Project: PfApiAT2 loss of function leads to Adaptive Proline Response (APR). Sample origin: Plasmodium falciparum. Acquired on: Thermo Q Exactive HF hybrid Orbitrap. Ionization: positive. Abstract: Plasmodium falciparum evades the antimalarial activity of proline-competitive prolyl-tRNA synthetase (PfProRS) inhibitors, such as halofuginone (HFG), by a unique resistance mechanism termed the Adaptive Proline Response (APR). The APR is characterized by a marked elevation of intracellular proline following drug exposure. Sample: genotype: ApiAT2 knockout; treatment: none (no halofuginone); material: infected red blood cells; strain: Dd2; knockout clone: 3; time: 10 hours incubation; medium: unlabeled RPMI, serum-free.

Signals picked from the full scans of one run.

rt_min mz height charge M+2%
5.01 777.560 6.8e5 - -
5.01 799.545 5.5e5 - -
5.01 649.518 5.1e5 1 -
5.01 493.292 4.6e5 1 -
5.01 313.273 4.5e5 - -
5.01 621.487 3.4e5 1 -
5.01 480.417 2.8e5 - -
5.01 267.172 2.6e5 - -
5.02 766.557 2.9e6 1 11
5.02 597.487 2.7e6 1 -
5.02 790.557 2.6e6 1 -
5.02 775.546 2.2e6 1 -
5.02 623.502 2.1e6 1 -
5.02 653.549 1.8e6 1 14
5.02 773.530 1.4e6 - -
5.02 771.514 1.4e6 1 -
5.02 797.530 1.3e6 1 -
5.02 563.503 1.3e6 1 11
5.02 629.548 1.0e6 1 15
5.02 747.516 9.7e5 1 -
5.02 592.537 7.8e5 1 -
5.02 769.499 6.5e5 1 -
5.02 98.984 6.3e5 - -
5.02 795.514 6.2e5 1 -
5.02 337.273 5.6e5 1 -
5.02 745.500 3.5e5 - -
5.02 617.549 3.1e5 1 -
5.02 613.517 3.1e5 - -
5.02 475.281 3.1e5 1 -
5.02 173.021 3.1e5 - -
5.02 655.507 2.7e5 1 -
5.02 630.493 2.7e5 - -
5.03 749.531 1.8e6 1 13
5.03 549.488 1.6e6 1 7
5.03 589.519 1.5e6 1 -
5.03 764.542 1.4e6 1 -
5.03 788.542 1.4e6 1 -
5.03 587.503 5.0e5 1 -
5.03 778.561 4.2e5 1 -
5.03 591.534 2.1e6 - -
5.03 774.534 7.0e5 - -
5.03 786.526 5.7e5 1 -
5.03 629.490 5.6e5 - -
5.03 762.526 4.3e5 1 -
5.04 379.296 6.4e5 1 -
5.04 467.372 5.1e5 1 -
5.04 493.388 5.7e5 1 -
5.05 669.179 1.9e6 1 42
5.05 794.588 1.7e6 1 -
5.05 652.152 6.1e5 1 37
5.06 721.229 2.8e5 - -
5.06 351.265 1.6e6 1 -
5.06 614.180 1.1e6 1 -
5.06 466.175 4.4e5 1 -
5.06 449.148 3.7e5 1 -
5.06 182.103 3.6e5 - -
5.06 410.313 2.8e5 - -
5.07 396.323 1.8e6 1 -
5.07 573.357 1.6e6 2 -
5.07 711.200 7.5e5 1 38
5.07 424.354 4.3e5 - -
5.08 130.159 8.2e5 - -
5.08 167.154 4.2e5 - -
5.08 695.214 3.2e5 1 -
5.09 143.154 4.9e5 - -
5.09 139.123 3.7e5 - -
5.09 674.134 3.5e5 - -
5.09 725.241 3.2e5 - -
5.09 284.331 1.0e6 1 -
5.09 100.112 2.8e5 - -
5.11 118.065 8.7e5 - -
5.11 268.104 7.0e5 1 -
5.11 499.313 2.8e6 2 -
5.11 124.087 2.2e6 - -
5.11 171.185 4.2e5 - -
5.12 425.269 9.7e5 2 -
5.13 98.984 8.7e5 - -
5.14 98.984 1.0e6 - -
5.14 155.047 9.5e5 1 -
5.14 368.292 1.5e6 1 3
5.14 345.216 2.6e5 - -
5.15 483.376 1.3e6 2 -
5.15 214.079 3.2e5 - -
5.17 124.087 2.5e6 - -
5.17 182.985 1.7e6 - -
5.17 141.958 1.4e6 1 8
5.17 108.081 9.6e5 - -
5.17 172.956 8.7e5 - -
5.17 159.969 5.7e5 - -
5.17 131.930 5.1e5 - -
5.17 98.512 4.9e5 - -
5.17 104.107 4.6e5 - -
5.17 223.988 3.0e5 - -
5.17 174.953 2.8e5 - -
5.17 113.964 2.6e5 - -
5.19 130.159 8.1e5 1 -
5.19 214.085 5.1e5 - -
5.20 516.337 2.9e5 1 -
5.21 137.046 2.7e6 - -
5.21 124.087 2.5e6 - -
5.21 595.371 2.2e6 2 -
5.21 283.175 8.4e5 - -
5.21 469.360 6.1e5 2 -
5.23 108.081 8.9e5 - -
5.23 328.232 3.2e5 - -
5.25 305.156 4.9e5 1 -
5.25 495.404 2.6e5 1 -
5.26 214.081 3.8e5 - -
5.27 104.107 6.8e5 - -
5.27 98.512 5.6e5 - -
5.27 300.201 8.3e5 - -
5.27 651.144 5.2e5 - -
5.27 438.769 3.1e5 - -
5.28 447.282 2.3e6 2 -
5.28 214.085 5.2e5 - -
5.29 505.389 1.7e6 2 -
5.29 163.133 1.4e6 - -
5.29 108.081 8.3e5 - -
5.29 125.071 2.7e5 - -
5.30 506.392 3.1e5 - -
5.31 124.087 2.5e6 - -
5.31 108.081 8.7e5 - -
5.32 214.085 6.0e5 - -
5.33 124.087 2.7e6 - -
5.33 230.140 1.7e6 1 -
5.33 165.113 6.6e5 - -
5.33 101.071 4.5e5 - -
5.36 182.985 2.5e6 1 14
5.36 124.087 2.5e6 - -
5.36 141.958 2.0e6 1 8
5.36 172.956 1.1e6 1 27
5.36 159.969 7.6e5 - -
5.36 491.373 7.5e5 1 -
5.36 98.512 6.2e5 - -
5.36 131.930 6.1e5 - -
5.36 113.964 3.3e5 - -
5.36 123.081 2.7e5 - -
5.36 110.020 2.9e5 - -
5.37 617.383 1.7e6 2 -
5.37 477.297 2.2e6 1 4
5.37 341.304 2.1e6 1 3
5.37 163.133 1.4e6 - -
5.37 535.300 9.5e5 1 5
5.37 108.081 9.3e5 - -
5.37 711.200 5.0e5 - -
5.37 491.875 4.3e5 1 -
5.38 339.289 9.2e5 - -
5.38 493.292 1.7e6 1 -
5.38 533.284 4.1e5 1 -
5.39 511.303 1.4e6 1 -
5.39 475.281 9.2e5 1 -
5.39 550.628 3.5e5 1 -
5.40 124.087 2.3e6 - -
5.40 284.098 4.0e5 - -
5.40 137.045 2.8e6 - -
5.40 163.133 1.4e6 - -
5.40 75.100 4.9e5 - -
5.40 168.065 3.1e5 1 -
5.40 481.292 2.8e5 1 -
5.42 543.340 3.1e6 2 -
5.42 467.276 2.6e6 1 -
5.42 485.287 1.8e6 1 4
5.42 313.273 1.5e6 1 2
5.42 449.265 1.4e6 1 5
5.42 507.269 5.2e5 1 -
5.43 102.128 1.2e6 - -
5.44 527.402 1.6e6 2 -
5.44 774.541 1.6e6 1 -
5.44 721.229 3.9e5 1 12
5.44 560.363 2.9e5 1 -
5.45 83.616 4.7e5 - -
5.45 782.596 4.6e5 - -
5.46 469.295 1.7e6 2 -
5.46 780.587 2.9e6 1 -
5.46 141.958 7.3e5 1 9
5.46 83.616 4.9e5 - -
5.46 159.969 3.6e5 - -
5.47 748.525 1.7e6 1 -
5.47 98.512 2.7e5 - -
5.48 738.542 3.5e5 1 -
5.49 790.536 1.6e6 1 -
5.49 211.105 3.9e5 1 -
5.49 722.510 3.8e5 1 -
5.50 85.169 3.9e5 - -
5.50 788.519 3.5e5 - -
5.50 174.038 1.2e6 - -
5.51 793.555 2.2e6 - -
5.51 639.396 7.3e5 2 -
5.51 513.386 5.3e5 2 -
5.51 85.393 5.6e5 - -
5.51 153.053 4.3e5 - -
5.51 755.571 3.3e5 1 -
5.51 88.284 2.7e5 - -
5.51 85.505 2.6e5 - -
5.51 85.170 5.8e5 - -
5.52 182.985 1.1e6 - -
5.52 141.958 8.3e5 - -
5.52 98.512 2.8e5 - -
5.52 172.956 2.7e5 - -
5.53 780.550 5.0e5 1 -
5.53 82.279 4.4e5 - -
5.53 728.557 4.0e5 - -
5.53 153.060 1.2e6 - -
5.53 754.535 6.2e5 1 -
5.54 118.065 7.1e5 - -
5.54 752.519 5.3e5 1 -
5.54 762.504 4.0e5 1 -
5.54 770.563 2.5e6 1 14
5.54 82.279 5.3e5 - -
5.54 325.087 3.1e5 - -
5.55 82.726 3.1e5 - -
5.55 82.055 2.9e5 - -
5.55 726.538 6.2e5 1 -
5.55 137.045 5.2e5 - -
5.55 702.541 4.6e5 1 -
5.55 98.512 2.6e5 - -
5.55 172.956 2.6e5 - -
5.57 565.854 7.8e5 1 -
5.57 82.727 7.4e5 - -
5.57 137.046 5.1e5 - -
5.57 242.284 4.9e5 1 -
5.57 603.534 3.6e5 - -
5.58 82.503 5.2e5 - -
5.58 159.969 3.9e5 - -
5.58 172.956 3.2e5 - -
5.58 82.951 3.1e5 - -
5.59 565.352 1.2e6 1 -
5.59 182.985 1.1e6 1 -
5.59 549.416 1.1e6 2 -
5.59 141.958 9.5e5 - -
5.59 360.362 8.2e5 1 -
5.59 732.552 1.4e6 1 12
5.59 730.536 1.0e6 1 -
5.59 728.521 4.9e5 - -
5.59 79.611 4.1e5 - -
5.60 79.947 4.7e5 - -
5.60 98.512 2.9e5 - -
5.61 79.836 1.4e6 - -
5.61 79.612 8.9e5 - -
5.61 577.519 8.4e5 1 9
5.61 79.835 4.9e5 - -
5.61 79.724 3.6e5 - -
5.62 575.503 4.5e5 1 -
5.63 79.388 3.7e5 - -
5.63 712.489 3.4e5 1 -
5.63 704.521 1.8e6 1 11
5.63 136.061 1.1e6 1 -
5.63 702.505 6.3e5 1 -
5.64 344.227 5.8e5 1 -
5.64 491.308 1.4e6 2 -
5.65 700.489 4.0e5 1 -
5.65 361.273 2.8e5 1 -
5.65 688.489 1.5e6 1 -
5.65 661.410 7.1e5 2 -
5.65 581.308 4.4e5 1 -
5.65 599.318 3.5e5 1 -
5.66 686.474 1.1e6 1 -
5.66 535.400 9.0e5 2 -
5.66 676.489 2.6e5 1 -
5.66 137.045 1.0e6 - -
5.66 205.068 2.6e5 - -
5.67 202.216 9.9e5 1 -
5.67 732.515 4.2e5 1 -
5.67 242.284 3.9e5 1 -
5.67 730.500 2.7e5 1 -
5.68 337.273 8.8e5 1 -
5.68 614.180 7.7e5 - -
5.68 662.475 6.0e5 1 -
5.68 186.230 3.2e5 - -
5.68 754.535 3.2e5 1 -
5.68 287.248 4.6e5 1 -
5.69 124.087 1.7e6 - -
5.69 164.092 3.9e5 - -
5.70 187.218 4.7e5 1 -
5.70 362.341 4.0e5 - -
5.70 758.566 3.6e5 1 -
5.71 789.545 1.4e6 - -
5.71 384.114 3.6e5 - -
5.71 721.229 3.3e5 1 -
5.71 256.299 3.0e5 - -
5.71 407.412 7.0e5 - -
5.71 328.320 5.0e5 1 -
5.72 786.526 1.3e6 1 -
5.72 784.510 6.8e5 1 -
5.72 98.984 6.0e5 - -
5.72 760.582 4.2e5 1 -
5.72 756.550 2.6e5 1 -
5.72 788.542 3.0e6 - -
5.72 790.555 9.0e5 1 11
5.73 587.366 2.6e6 2 -
5.73 571.428 2.3e6 2 -
5.73 583.324 7.3e5 1 -
5.73 314.305 6.7e5 - -
5.73 298.346 4.9e5 1 -
5.73 152.056 1.8e6 - -
5.73 137.045 1.6e6 - -
5.73 601.334 2.7e5 1 -
5.74 732.552 1.7e6 1 11
5.74 762.526 6.3e5 - -
5.74 760.510 4.1e5 - -
5.75 301.292 2.4e6 - -
5.75 83.576 5.1e5 - -
5.75 730.536 4.8e5 - -
5.75 348.289 9.2e5 1 -
5.75 98.984 9.0e5 - -
5.76 581.308 3.6e5 1 -
5.77 163.133 1.4e6 - -
5.77 615.179 1.2e6 - -
5.77 104.107 2.9e5 - -
5.77 113.964 2.9e5 - -
5.77 763.529 2.8e5 - -
5.77 302.296 2.7e5 - -
5.77 626.367 2.7e5 - -
5.77 182.985 1.8e6 1 15
5.77 141.958 1.5e6 - -
5.77 697.209 1.0e6 1 35
5.77 172.956 5.7e5 - -
5.77 159.969 5.5e5 - -
5.77 98.512 3.7e5 - -
5.77 98.984 1.1e6 - -
5.77 286.310 5.4e5 1 -
5.77 131.930 3.8e5 - -
5.77 256.167 3.6e5 - -
5.77 146.081 2.8e5 - -
5.77 711.200 2.7e5 - -
5.78 270.315 1.5e6 1 -
5.78 155.046 4.8e5 - -
5.79 513.321 2.6e6 2 -
5.79 228.268 1.4e6 1 -
5.79 557.412 1.1e6 2 -
5.79 683.422 8.0e5 2 -
5.79 211.109 6.3e5 - -
5.79 350.305 6.0e5 - -
5.79 555.292 4.2e5 1 -
5.80 244.263 6.0e5 1 -
5.81 340.393 9.4e5 1 -
5.81 326.377 7.7e5 - -
5.81 316.320 2.0e6 1 -
5.81 286.273 4.1e5 - -
5.81 131.162 3.5e5 - -
5.84 330.300 5.4e5 - -
5.85 182.985 2.7e6 1 10
5.85 172.956 1.1e6 - -
5.85 159.969 8.1e5 - -
5.85 697.210 6.3e5 1 36
5.85 98.512 5.5e5 - -
5.85 110.020 4.2e5 - -
5.85 113.964 3.2e5 - -
5.85 174.953 2.9e5 - -
5.85 213.983 2.7e5 - -
5.85 223.988 2.7e5 - -
5.85 141.958 1.9e6 - -
5.85 636.422 8.6e5 1 11
5.85 131.930 5.1e5 - -
5.85 338.341 3.5e5 - -
5.85 593.441 2.1e6 2 -
5.85 330.336 7.8e5 - -
5.85 312.362 7.3e5 - -
5.85 303.308 6.4e5 - -
5.85 201.240 2.9e5 - -
5.85 214.079 2.8e5 - -
5.85 214.100 2.5e5 - -
5.86 609.880 1.2e6 1 -
5.86 634.407 5.4e5 - -
5.87 131.162 2.0e6 - -
5.87 200.237 1.7e6 - -
5.88 609.377 1.8e6 1 -
5.89 431.392 3.5e5 - -
5.89 289.263 2.7e5 - -
5.90 118.065 9.2e5 - -
5.90 186.209 6.9e5 - -
5.90 417.263 3.4e5 2 -
5.90 608.392 2.0e6 1 6
5.90 196.169 1.5e6 - -
5.90 430.388 1.4e6 - -
5.90 388.253 1.2e6 1 -
5.90 348.289 1.1e6 1 -
5.90 402.393 6.6e5 - -
5.90 258.242 5.7e5 - -
5.90 705.435 4.8e5 1 -
5.90 400.378 4.3e5 1 -
5.90 393.209 4.1e5 - -
5.90 514.324 2.9e5 - -
5.90 264.195 2.6e5 - -
5.91 407.412 1.6e6 1 -
5.91 428.373 3.7e5 1 -
5.91 231.170 3.2e5 - -
5.92 409.409 5.3e5 - -
5.92 580.429 3.2e5 - -
5.92 216.259 2.8e5 - -
5.93 231.251 4.5e5 - -
5.93 187.218 8.7e5 - -
5.93 705.937 4.1e5 - -
5.94 579.426 1.1e6 - -
5.94 624.385 3.3e5 1 -
5.94 130.153 2.6e5 - -
5.95 621.415 3.6e5 - -
5.95 230.247 3.0e6 - -
5.95 535.335 2.5e6 2 -
5.95 147.076 1.6e6 - -
